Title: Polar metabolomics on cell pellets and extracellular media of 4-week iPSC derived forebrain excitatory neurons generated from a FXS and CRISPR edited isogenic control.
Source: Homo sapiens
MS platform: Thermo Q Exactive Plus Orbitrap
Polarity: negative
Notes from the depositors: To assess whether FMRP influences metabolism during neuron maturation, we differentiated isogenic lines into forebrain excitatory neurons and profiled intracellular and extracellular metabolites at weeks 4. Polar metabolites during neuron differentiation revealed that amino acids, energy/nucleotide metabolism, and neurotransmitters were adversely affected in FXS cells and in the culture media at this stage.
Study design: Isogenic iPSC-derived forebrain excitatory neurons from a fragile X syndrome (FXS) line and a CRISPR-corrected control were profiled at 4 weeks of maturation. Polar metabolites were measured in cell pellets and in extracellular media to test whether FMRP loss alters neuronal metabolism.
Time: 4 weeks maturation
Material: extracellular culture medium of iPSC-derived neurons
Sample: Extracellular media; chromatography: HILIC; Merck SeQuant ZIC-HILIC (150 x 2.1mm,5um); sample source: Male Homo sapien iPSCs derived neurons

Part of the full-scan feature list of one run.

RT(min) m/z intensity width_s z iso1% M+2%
0.57 149.046 3.4e5 6 - - -
0.57 125.035 3.3e5 7 - - -
0.57 146.035 3.2e5 7 - - -
0.57 108.055 3.2e5 7 - - -
0.57 173.046 3.2e5 7 - - -
0.57 137.035 3.1e5 9 - - -
0.57 111.019 3.1e5 7 - - -
0.57 213.089 3.0e5 6 - - -
0.57 133.040 2.9e5 7 - - -
0.57 187.062 2.9e5 7 - - -
0.57 202.073 2.9e5 6 - - -
0.57 96.055 2.8e5 7 - - -
0.57 160.051 2.8e5 6 - - -
0.57 134.071 2.8e5 6 - - -
0.57 116.024 2.6e5 7 - - -
0.57 135.055 2.5e5 7 - - -
0.57 161.082 2.4e5 6 - - -
0.57 119.024 2.3e5 7 - - -
0.57 190.073 2.3e5 6 - - -
0.57 184.062 2.3e5 6 - - -
0.57 165.077 2.2e5 7 - - -
0.57 225.089 2.1e5 5 1 15 23
0.57 200.094 2.1e5 7 - - -
0.57 164.046 2.1e5 6 - - -
0.57 210.078 2.1e5 7 - - -
0.57 152.046 2.1e5 7 - - -
0.57 183.067 2.0e5 7 - - -
0.57 158.046 2.0e5 6 - - -
0.57 185.082 2.0e5 7 - - -
0.57 138.030 2.0e5 6 - - -
0.57 119.060 2.0e5 7 - - -
0.57 139.050 2.0e5 7 - - -
0.57 164.082 1.9e5 7 - - -
0.57 214.073 1.9e5 6 - - -
0.57 216.089 1.9e5 7 - - -
0.57 135.067 1.9e5 7 - - -
0.57 123.019 1.9e5 7 - - -
0.57 150.030 1.9e5 7 - - -
0.57 135.030 1.8e5 4 - - -
0.57 94.003 1.7e5 6 - - -
0.57 174.066 1.7e5 7 - - -
0.57 191.093 1.6e5 7 - - -
0.57 212.094 1.6e5 6 - - -
0.57 174.078 1.6e5 6 - - -
0.57 166.061 1.6e5 7 - - -
0.57 76.987 1.6e5 6 - - -
0.57 203.093 1.6e5 7 - - -
0.57 201.078 1.6e5 7 - - -
0.57 162.078 1.6e5 6 - - -
0.57 188.057 1.5e5 4 - - -
0.57 120.019 1.5e5 7 - - -
0.57 158.071 1.5e5 7 - - -
0.57 156.056 1.4e5 7 - - -
0.57 98.035 1.4e5 7 - - -
0.57 228.089 1.4e5 7 1 3 -
0.57 191.057 1.4e5 7 - - -
0.57 196.062 1.4e5 7 - - -
0.57 200.057 1.3e5 7 - - -
0.57 188.093 1.3e5 4 - - -
0.57 160.062 1.3e5 6 - - -
0.57 178.061 1.3e5 6 - - -
0.57 89.013 1.3e5 7 - - -
0.57 140.046 1.3e5 7 - - -
0.57 159.030 1.2e5 7 - - -
0.57 169.051 1.2e5 4 - - -
0.57 239.105 1.2e5 6 - - -
0.57 151.062 1.1e5 6 - - -
0.57 162.030 1.1e5 7 - - -
0.57 155.035 1.1e5 7 - - -
0.57 158.035 1.1e5 7 - - -
0.57 153.030 1.1e5 7 - - -
0.57 205.073 1.1e5 7 - - -
0.57 176.046 1.1e5 7 - - -
0.57 237.089 1.1e5 6 1 4 -
0.57 135.019 1.0e5 7 - - -
0.57 230.105 1.0e5 6 - - -
0.57 176.082 1.0e5 7 - - -
0.57 176.057 1.0e5 6 - - -
0.57 243.100 1.0e5 5 - - -
0.57 142.040 1.0e5 7 - - -
0.57 84.027 9.9e4 7 - - -
0.57 224.094 9.8e4 5 - - -
0.59 80.964 5.0e5 20 - - -
0.79 115.075 3.9e5 23 - - -
0.93 136.051 2.4e5 4 - - -
1.01 136.051 3.5e5 4 - - -
1.08 116.927 3.3e5 56 - - -
1.20 117.020 3.2e5 6 - - -
1.25 121.028 3.5e5 6 - - -
1.27 238.109 1.1e5 18 - - -
1.30 137.035 8.1e5 12 - - -
1.30 134.046 5.0e5 10 - - -
1.30 199.073 3.5e5 45 - - -
1.30 176.046 3.3e5 45 - - -
1.30 119.043 2.3e5 42 - - -
1.30 215.068 1.6e5 20 - - -
1.30 176.093 1.3e5 50 - - -
1.30 174.030 1.3e5 14 - - -
1.30 175.098 1.2e5 20 - - -
1.30 199.081 1.1e5 9 - - -
